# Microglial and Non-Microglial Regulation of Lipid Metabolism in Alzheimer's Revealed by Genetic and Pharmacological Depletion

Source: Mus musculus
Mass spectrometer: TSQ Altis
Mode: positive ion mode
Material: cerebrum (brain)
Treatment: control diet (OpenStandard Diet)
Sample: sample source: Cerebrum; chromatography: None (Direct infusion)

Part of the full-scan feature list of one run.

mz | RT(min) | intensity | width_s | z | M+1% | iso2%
580.4 | 0.23 | 5.4e4 | 6 | - | - | -
513.4 | 0.23 | 3.9e4 | 18 | - | - | -
485.7 | 0.23 | 3.3e4 | 9 | - | - | -
594.2 | 0.23 | 1.9e4 | 6 | - | - | -
545.9 | 0.24 | 5.0e4 | 6 | - | - | -
398.9 | 0.24 | 3.4e4 | 6 | - | - | -
595.4 | 0.25 | 6.8e5 | 3 | 1 | 30 | -
237.1 | 0.25 | 4.5e5 | 3 | 1 | 26 | -
594.5 | 0.25 | 1.3e5 | 6 | - | - | -
411.5 | 0.25 | 4.3e4 | 4 | - | - | -
570.8 | 0.25 | 4.2e4 | 8 | - | - | -
470.4 | 0.25 | 3.5e4 | 6 | - | - | -
513.8 | 0.25 | 2.8e4 | 6 | - | - | -
576.3 | 0.27 | 2.3e5 | 3 | - | - | -
575.5 | 0.27 | 1.6e5 | 3 | - | - | -
529.3 | 0.27 | 5.3e4 | 6 | - | - | -
462.3 | 0.27 | 5.1e4 | 3 | - | - | -
556.3 | 0.27 | 5.0e4 | 6 | - | - | -
398.1 | 0.27 | 4.9e4 | 5 | - | - | -
444.3 | 0.27 | 4.1e4 | 5 | - | - | -
559.7 | 0.27 | 3.1e4 | 10 | - | - | -
202.3 | 0.27 | 3.0e4 | 4 | - | - | -
512.0 | 0.27 | 2.9e4 | 6 | - | - | -
523.9 | 0.27 | 2.5e4 | 6 | - | - | -
563.8 | 0.27 | 2.3e4 | 6 | - | - | -
346.0 | 0.27 | 1.3e4 | 6 | - | - | -
239.1 | 0.28 | 1.0e6 | 5 | - | - | -
421.2 | 0.28 | 5.3e5 | 3 | - | - | -
420.3 | 0.28 | 1.5e5 | 3 | - | - | -
493.6 | 0.28 | 4.6e4 | 6 | - | - | -
564.7 | 0.28 | 2.8e4 | 9 | - | - | -
504.6 | 0.28 | 2.1e4 | 9 | - | - | -
497.9 | 0.28 | 1.4e4 | 6 | - | - | -
427.6 | 0.28 | 1.3e4 | 9 | - | - | -
591.4 | 0.29 | 2.1e5 | 3 | 1 | 37 | -
364.4 | 0.29 | 1.8e5 | 4 | - | - | -
590.5 | 0.29 | 1.1e5 | 4 | - | - | -
544.1 | 0.29 | 5.1e4 | 5 | - | - | -
558.8 | 0.29 | 3.5e4 | 9 | - | - | -
581.5 | 0.29 | 3.4e4 | 11 | - | - | -
588.4 | 0.29 | 3.1e4 | 15 | - | - | -
490.3 | 0.29 | 2.6e4 | 6 | - | - | -
486.4 | 0.29 | 2.0e4 | 10 | - | - | -
428.5 | 0.29 | 1.6e4 | 10 | - | - | -
305.2 | 0.31 | 1.3e6 | 3 | - | - | -
307.1 | 0.31 | 1.0e6 | 5 | 1 | 11 | -
306.2 | 0.31 | 5.7e5 | 3 | - | - | -
210.1 | 0.31 | 2.2e5 | 6 | - | - | -
511.3 | 0.31 | 2.1e5 | 3 | 1 | 21 | -
510.4 | 0.31 | 7.2e4 | 3 | - | - | -
248.0 | 0.31 | 4.7e4 | 6 | - | - | -
458.0 | 0.31 | 3.6e4 | 17 | - | - | -
446.3 | 0.31 | 3.0e4 | 5 | - | - | -
598.3 | 0.32 | 1.5e4 | 10 | - | - | -
574.5 | 0.33 | 1.5e5 | 3 | - | - | -
573.5 | 0.33 | 5.8e4 | 6 | - | - | -
498.6 | 0.33 | 1.4e4 | 3 | - | - | -
552.4 | 0.35 | 1.8e5 | 3 | - | - | -
554.2 | 0.35 | 3.6e4 | 8 | - | - | -
512.9 | 0.35 | 8.8e3 | 4 | - | - | -
467.2 | 0.36 | 1.0e5 | 3 | - | - | -
466.5 | 0.36 | 5.7e4 | 5 | - | - | -
385.9 | 0.36 | 3.0e4 | 4 | - | - | -
557.7 | 0.36 | 1.8e4 | 9 | - | - | -
444.0 | 0.36 | 1.7e4 | 6 | - | - | -
383.2 | 0.37 | 3.5e5 | 3 | - | - | -
382.2 | 0.37 | 1.5e5 | 3 | - | - | -
358.2 | 0.37 | 4.3e4 | 6 | - | - | -
456.3 | 0.37 | 2.6e4 | 6 | - | - | -
202.3 | 0.37 | 2.3e4 | 6 | - | - | -
571.6 | 0.37 | 2.2e4 | 6 | - | - | -
498.2 | 0.37 | 2.0e4 | 2 | - | - | -
507.3 | 0.40 | 5.4e5 | 3 | - | - | -
505.3 | 0.40 | 2.8e5 | 3 | - | - | -
506.4 | 0.40 | 2.4e5 | 5 | - | - | -
504.4 | 0.40 | 2.2e5 | 3 | - | - | -
400.2 | 0.40 | 8.7e4 | 5 | - | - | -
472.6 | 0.40 | 1.7e4 | 6 | - | - | -
512.1 | 0.40 | 1.7e4 | 3 | - | - | -
480.3 | 0.41 | 4.2e4 | 6 | - | - | -
587.5 | 0.41 | 3.5e4 | 6 | - | - | -
539.7 | 0.41 | 3.4e4 | 11 | - | - | -
538.3 | 0.41 | 2.2e4 | 5 | - | - | -
499.6 | 0.41 | 2.1e4 | 9 | - | - | -
292.1 | 0.43 | 1.7e5 | 3 | - | - | -
369.2 | 0.43 | 1.1e5 | 5 | - | - | -
392.3 | 0.43 | 1.6e4 | 5 | - | - | -
341.2 | 0.45 | 6.2e5 | 3 | 1 | 22 | -
340.2 | 0.45 | 7.3e4 | 3 | - | - | -
521.9 | 0.45 | 3.7e4 | 6 | - | - | -
434.3 | 0.47 | 1.1e5 | 3 | - | - | -
284.1 | 0.48 | 1.9e5 | 4 | - | - | -
